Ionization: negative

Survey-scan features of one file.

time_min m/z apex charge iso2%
16.85 799.557 2.6e1 - -
16.86 467.340 3.3e1 - -
16.86 760.634 2.2e1 - -
16.86 808.630 1.4e1 - -
16.86 102.934 1.3e1 - -
16.87 325.187 2.7e1 - -
16.87 695.544 1.9e1 - -
16.88 683.504 4.1e1 - -
16.88 799.566 2.6e1 - -
16.88 901.681 2.1e1 - -
16.88 293.185 2.1e1 - -
16.88 685.487 1.7e1 - -
16.88 407.277 1.4e1 - -
16.89 765.481 3.0e1 - -
16.89 681.523 2.6e1 - -
16.89 265.149 9.9e0 - -
16.89 875.540 6.1e0 - -
16.90 713.486 2.5e1 - -
16.90 926.241 2.3e1 - -
16.90 197.806 1.3e1 - -
16.90 763.578 1.0e1 - -
16.90 599.391 9.1e0 - -
16.91 713.185 2.9e1 - -
16.91 433.355 6.1e0 - -
16.92 218.825 2.9e1 - -
16.92 637.154 1.4e1 - -
16.93 201.860 2.8e1 - -
16.93 118.903 1.8e1 - -
16.93 714.484 1.1e1 - -
16.93 168.992 7.9e0 - -
16.93 132.998 6.8e0 - -
16.93 425.107 6.1e0 - -
16.93 651.386 6.1e0 - -
16.94 467.322 2.4e1 - -
16.97 820.488 3.5e1 - -
16.97 789.438 3.1e1 - -
16.97 733.459 1.7e1 - -
16.97 1431.861 8.6e0 - -
16.98 833.514 4.2e1 - -
16.98 1541.993 2.9e1 - -
